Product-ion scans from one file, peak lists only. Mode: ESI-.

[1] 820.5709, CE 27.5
481.3129 4
480.3092 36
326.2417 10
325.2381 100
325.1844 9
310.2144 2
293.2117 7
291.1964 4
256.2361 3
255.2325 42
224.0688 3
78.9578 8
61.9870 3

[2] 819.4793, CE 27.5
410.2390 6
409.2358 64
255.2325 2
171.0053 2
152.9948 100
96.9684 6
78.9577 74

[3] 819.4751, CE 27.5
658.4250 12
657.4220 62
496.3725 13
495.3690 100
494.3614 26
480.3461 9
180.1104 2
179.1070 44
164.0835 7
163.0756 21
151.0708 2
150.0677 58
149.0599 4

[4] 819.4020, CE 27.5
802.3934 16
801.3914 64
790.3929 13
789.3904 47
772.3835 17
771.3793 100
421.2592 27
409.2579 17
403.2484 35
397.1348 21
391.2483 51
385.2374 12
373.2379 33
329.2476 18
285.0404 11
209.1174 21
183.1380 14
179.0555 14
175.0240 17
125.0232 14
113.0232 24
101.0232 32
89.0231 39
87.0074 22
85.0281 17
71.0125 60
61.9870 27
59.0125 66

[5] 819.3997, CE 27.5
699.3567 2
437.1288 5
419.1188 3
415.1480 2
397.1348 10
361.2360 4
279.2329 7
141.0159 59
71.0126 3
61.9869 3
59.0125 100

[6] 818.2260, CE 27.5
230.0660 6
203.0554 4
190.0692 5
189.0662 100
171.0555 51
169.0392 10
168.0447 12
162.0550 7
161.0450 5
155.0603 8
155.0353 3
148.0396 3
144.0445 44
142.0288 4
135.0432 4
132.0443 10
131.0363 7
121.0285 8
116.0493 8
113.0231 9
101.0230 19
89.0230 4
87.0075 22
85.0282 5
83.0125 7
73.0282 29
71.0125 26
59.0125 63

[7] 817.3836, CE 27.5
437.1302 4
419.1169 2
397.1346 11
359.2203 4
277.2170 6
141.0160 55
101.0231 3
89.0232 2
80.9638 5
71.0126 3
61.9870 26
59.0125 100

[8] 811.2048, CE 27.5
431.0983 10
311.0554 8
283.0603 3
203.0559 3
164.0344 10
161.0447 4
155.0341 4
148.0393 4
147.0268 5
146.0238 100
137.0233 19
121.0284 18
118.0288 42
113.0232 3
111.0441 2
109.0283 13
108.0207 6
102.0335 6
101.0233 7
93.0334 28
90.0335 6
87.0075 3
83.0128 4
81.0336 3
73.0282 10
71.0125 16
65.0384 2
59.0125 37

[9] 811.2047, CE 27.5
580.2086 2
203.0550 2
164.0345 11
163.0271 3
161.0441 2
155.0341 3
148.0396 3
147.0275 5
146.0238 100
137.0234 17
121.0285 19
118.0287 32
113.0231 2
111.0435 3
109.0287 9
108.0203 5
102.0333 3
101.0233 6
93.0334 28
90.0334 3
87.0071 2
83.0123 4
73.0281 8
71.0126 9
59.0125 30

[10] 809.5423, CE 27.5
294.2155 9
293.2122 100
279.2332 5
197.1176 2
185.1175 8
125.0962 2

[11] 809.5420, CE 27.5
296.2313 10
295.2276 100
277.2171 14
195.1383 13

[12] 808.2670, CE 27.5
61.9870 100

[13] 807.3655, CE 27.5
415.2337 3
373.2232 4
161.0446 4
113.0234 5
101.0233 11
89.0231 4
85.0282 3
83.0125 3
73.0282 9
71.0125 12
59.0125 100

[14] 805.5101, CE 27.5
294.2151 10
293.2119 100
275.2013 6
253.0924 17
223.1332 7
195.1381 8
101.0231 3
71.0125 2
59.0124 2

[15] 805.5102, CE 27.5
292.1998 9
291.1964 100
277.2173 5
247.2065 2
195.1382 4
165.1275 2
111.0803 5

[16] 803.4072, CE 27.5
803.4061 100
415.1432 3
406.2667 3
405.2643 24
397.1354 10
387.2537 11
369.2411 6
361.2767 2
359.2576 5
343.2648 6
341.2466 2
325.2531 7
315.2685 3
239.1644 2
211.1332 36
183.1384 2
179.0551 2
125.0231 3
119.0337 2
113.0231 4
101.0232 10
99.0072 2
89.0230 9
87.0072 4
85.0281 4
71.0125 13
61.9871 5
59.0125 17

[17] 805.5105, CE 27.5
292.1997 9
291.1964 100
277.2171 25
273.1859 9
263.2013 10
253.0928 4
247.2061 5
127.1116 2
125.0962 3
59.0124 3

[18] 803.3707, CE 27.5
357.1913 3
315.1809 10
161.0446 4
113.0232 4
101.0232 6
85.0282 5
73.0282 3
71.0125 10
59.0125 100

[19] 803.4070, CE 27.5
609.2759 5
591.2656 4
415.1460 5
397.1347 22
379.1243 5
235.0818 3
212.1368 6
211.1333 100
183.1382 7
179.0553 2
125.0232 3
113.0233 4
101.0232 7
89.0232 8
87.0074 3
85.0280 2
71.0125 10
61.9870 3
59.0125 11

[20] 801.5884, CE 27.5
280.2364 9
279.2327 100

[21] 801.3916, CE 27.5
801.3925 90
784.3829 19
783.3807 88
421.2588 23
403.2485 35
397.1354 26
385.2383 23
249.1492 33
233.1542 50
211.1332 17
209.1173 10
179.0550 14
171.1017 43
125.0961 13
125.0235 11
119.0337 8
113.0232 18
101.0232 34
97.0284 9
96.9589 25
89.0231 37
87.0074 15
85.0281 14
83.0488 7
73.0281 8
71.0125 54
61.9870 16
59.0125 100

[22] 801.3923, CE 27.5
801.3939 73
784.3841 30
783.3807 98
421.2599 22
403.2485 41
397.1346 27
385.2378 20
249.1493 23
233.1544 56
215.1436 10
211.1328 16
209.1174 10
179.0553 13
175.0239 17
171.1018 46
125.0961 21
125.0232 11
119.0337 8
115.0026 8
113.0234 20
101.0232 31
96.9589 100
89.0232 42
87.0074 20
85.0281 15
73.0282 9
71.0125 58
59.0125 81

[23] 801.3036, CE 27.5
723.2716 8
684.2791 8
683.2755 49
681.2641 7
447.0919 7
415.1441 6
397.1353 10
327.0527 5
285.1348 23
267.1234 4
241.1457 5
197.1173 18
175.0240 100
171.1018 23
143.0336 4
115.0025 56
113.0233 5
101.0232 10
99.0077 5
97.0278 4
89.0232 9
87.0075 34
85.0282 11
75.0074 20
73.0282 7
72.9918 10
71.0125 24
59.0125 18

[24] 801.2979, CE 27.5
598.2365 8
597.2335 44
567.2233 11
417.1536 7
388.1471 9
387.1449 100
372.1206 13
369.1336 3
358.1375 4
357.1347 30
357.0964 11
342.1104 7
221.0807 6
205.0498 3
190.0626 3
181.0497 53
167.0342 4
166.0262 37
151.0390 60
151.0028 12
137.0238 7
136.0155 46
121.0282 3
101.0231 3
96.9589 3
71.0126 5
61.9870 6
59.0125 10

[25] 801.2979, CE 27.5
598.2365 8
597.2335 44
567.2233 11
417.1536 7
388.1471 9
387.1449 100
372.1206 13
369.1336 3
358.1375 4
357.1347 30
357.0964 11
342.1104 7
221.0807 6
205.0498 3
190.0626 3
181.0497 53
167.0342 4
166.0262 37
151.0390 60
151.0028 12
137.0238 7
136.0155 46
121.0282 3
101.0231 3
96.9589 3
71.0126 5
61.9870 6
59.0125 10

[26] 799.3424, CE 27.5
117.9274 5
117.0182 4
116.9274 100
99.9245 11
80.9638 4
73.0281 2

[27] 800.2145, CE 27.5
230.0669 7
209.0713 10
201.0398 26
182.0450 9
164.0342 9
163.0392 9
161.0451 5
147.0442 6
143.0337 5
141.0182 7
140.0341 6
137.0236 4
134.0238 12
127.0025 4
122.0237 12
113.0233 8
110.0235 11
101.0234 10
98.0235 5
97.0281 5
94.0285 12
87.0075 41
85.0282 8
83.0125 5
75.0074 17
73.0281 8
71.0125 16
59.0125 100

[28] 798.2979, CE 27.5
61.9870 100

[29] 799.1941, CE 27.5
323.0768 6
281.0665 18
152.0426 4
151.0392 100
137.0234 41
121.0285 12
119.0128 5
93.0333 23
91.0176 10
59.0125 37

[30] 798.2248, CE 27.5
798.2240 100
681.1653 28
678.1822 9
618.1621 23
561.1203 10
528.1290 8
501.1038 10
498.1183 8
447.0929 63
411.0721 18
383.0768 8
381.0612 36
369.0610 8
357.0611 15
353.0670 19
339.0508 15
327.0509 34
323.0558 9
311.0551 11
310.0481 8
299.0562 16
203.0337 7
175.0389 9
133.0286 33
116.0493 11
109.0281 8
71.0125 10
59.0125 15

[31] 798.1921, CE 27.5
459.1154 3
458.1121 29
417.1052 8
416.1021 83
382.1172 4
380.1351 12
371.0815 6
355.1040 3
339.1276 3
338.1245 43
329.0701 5
320.1143 3
313.0927 3
177.0741 5
176.0709 100
151.0392 8
149.0057 14
137.0056 8
133.0647 2
120.0113 6
113.0235 4
107.0491 2
101.0232 9
89.0231 3
85.0281 6
73.0282 6
71.0125 13
59.0125 27

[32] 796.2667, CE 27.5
311.1134 5
307.1031 10
269.1024 4
163.0603 5
125.0235 4
103.0388 3
101.0231 6
89.0231 3
85.0281 4
73.0282 3
71.0125 8
59.0125 100

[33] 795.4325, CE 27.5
117.9275 5
117.0182 12
116.9275 100
116.0342 3
99.9246 8
74.0235 4
73.0282 6

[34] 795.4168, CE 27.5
795.4188 71
754.4075 13
753.4056 75
736.3977 6
735.3960 30
592.3571 10
591.3539 74
525.3243 9
429.3006 6
161.0446 21
143.0341 22
125.0233 15
113.0232 54
101.0232 75
99.0076 14
97.0282 11
95.0126 13
89.0232 16
87.0075 17
85.0282 52
83.0126 27
73.0282 36
72.9918 6
71.0125 100
69.0333 7
61.9870 18
59.0125 81
57.0331 6

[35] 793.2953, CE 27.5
117.9275 5
117.0182 10
116.9274 100
99.9246 9
73.0282 5

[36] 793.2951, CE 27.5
117.9275 5
117.0181 7
116.9711 2
116.9274 100
99.9245 10
73.0281 4

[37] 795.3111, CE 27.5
117.9274 6
117.0181 5
116.9712 7
116.9274 100
99.9245 10
73.0281 2

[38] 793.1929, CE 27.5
352.1039 3
276.0876 3
230.0665 11
164.0343 3
163.0392 9
161.0446 6
147.0444 4
147.0279 5
146.0238 100
141.0180 4
135.0440 4
131.0359 4
121.0284 32
118.0287 18
117.0182 22
113.0234 6
103.0027 4
101.0232 9
99.0076 43
89.0231 14
87.0075 18
85.0282 6
83.0125 5
75.0075 37
73.0282 11
72.9918 74
71.0125 40
59.0125 66

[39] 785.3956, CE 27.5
785.3962 100
406.2656 4
405.2640 38
397.1341 11
387.2538 20
369.2439 6
361.2759 2
359.2602 5
343.2635 5
341.2460 2
325.2545 6
315.2686 2
221.0657 3
179.0551 7
161.0444 3
125.0235 5
119.0336 5
113.0234 10
101.0232 17
97.0286 4
89.0232 19
87.0076 8
85.0281 6
83.0125 2
73.0281 3
71.0125 24
61.9871 4
59.0125 29

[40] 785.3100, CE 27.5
723.3058 5
705.2987 2
685.2979 2
667.2799 4
415.1031 2
295.0614 3
241.1434 3
176.0274 3
175.0240 100
157.0135 7
139.0022 4
115.0026 59
113.0233 2
111.0074 3
101.0233 3
89.0232 3
87.0075 38
85.0283 3
83.0125 5
72.9917 3
71.0125 21
61.9870 29
59.0125 15

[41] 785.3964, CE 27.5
785.3958 100
406.2670 5
405.2642 39
397.1349 11
387.2538 19
369.2442 9
361.2744 3
359.2604 5
343.2648 6
325.2519 6
221.0661 3
179.0553 7
161.0445 4
125.0234 7
119.0338 4
113.0232 9
101.0232 18
97.0282 5
89.0231 21
87.0075 8
85.0283 8
83.0489 3
83.0125 3
73.0282 5
72.9917 3
71.0125 29
61.9869 5
59.0125 33

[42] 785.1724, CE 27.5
401.0873 11
313.0714 4
225.0554 3
210.0483 4
209.0449 66
191.0341 2
181.0650 3
165.0186 2
122.0318 4
121.0284 100

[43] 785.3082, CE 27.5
723.3054 5
681.2908 2
667.2821 4
563.1776 3
417.1191 3
255.0660 12
241.1441 3
176.0270 4
175.0239 100
167.0339 2
157.0134 7
151.0026 2
139.0028 5
115.0025 58
113.0233 2
111.0075 4
101.0232 3
89.0231 3
87.0075 35
85.0282 4
83.0127 4
72.9918 2
71.0125 20
61.9870 3
59.0125 14

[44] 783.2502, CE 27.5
518.1917 18
517.1862 100
499.1767 20
488.1800 6
487.1767 43
472.1507 7
469.1272 5
457.1270 9
456.1567 3
439.1176 5
381.1345 15
366.1111 5
351.0875 3
338.1159 9
337.1088 14
323.0916 18
322.0841 7
308.0694 3
294.0893 4
277.0495 4
195.0651 3
150.0310 4
108.0205 6
101.0233 4
73.0281 3
71.0125 6
61.9869 5
59.0125 8

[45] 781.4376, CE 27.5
722.4169 4
721.4166 21
461.2009 6
443.1898 4
278.2202 11
277.2170 100
253.0911 4
243.1229 6
235.0811 2
226.1157 3
225.1126 49
207.1020 24
181.1226 8
163.1116 3
125.0956 2
99.0076 8
98.9545 3
97.0281 3
96.9589 5
80.9638 8
78.9576 2
71.0125 5
61.9870 2
59.0125 11

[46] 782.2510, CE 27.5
426.1407 4
311.1143 5
293.0876 12
269.1021 3
149.0447 8
131.0341 3
125.0231 2
113.0233 3
101.0231 5
89.0231 10
85.0282 3
71.0125 11
59.0125 100

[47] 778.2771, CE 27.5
456.1502 4
323.0981 17
322.0930 53
277.1289 10
235.1183 18
188.0714 3
179.0552 4
161.0448 4
146.0600 7
146.0238 11
144.0446 4
131.0359 2
125.0236 2
119.0335 4
113.0233 5
101.0231 11
89.0232 7
85.0283 4
83.0128 2
73.0282 3
71.0125 10
59.0125 100

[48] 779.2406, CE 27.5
432.1018 14
431.0982 100
357.0618 16
339.0513 3
328.0547 9
327.0509 88
311.0565 2
299.0557 16
298.0477 9
297.0403 13
285.0399 7
284.0323 8
193.0141 2
191.0341 2
175.0392 3
163.0395 3
133.0284 10
109.0283 2
61.9869 2
59.0126 3

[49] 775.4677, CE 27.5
716.5077 2
98.0235 5
96.9683 36
96.9589 100
79.9561 3
78.9577 21

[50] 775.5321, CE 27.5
61.9870 100

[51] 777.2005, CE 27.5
352.1036 33
310.0916 5
292.0829 16
230.0664 4
221.0658 18
203.0547 6
201.0398 6
161.0446 28
149.0446 15
148.0395 10
147.0439 5
146.0239 6
143.0339 9
141.0179 5
132.0445 7
131.0339 8
121.0284 59
119.0338 8
113.0233 20
101.0232 43
89.0232 7
87.0076 12
85.0283 5
83.0125 15
75.0074 6
73.0282 49
71.0126 37
59.0125 100

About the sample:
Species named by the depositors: Passiflora edulis
Acquired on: Q Exactive
Dataset: Reference metabolome of Passiflora edulis, several tissues, redundant spectra removed
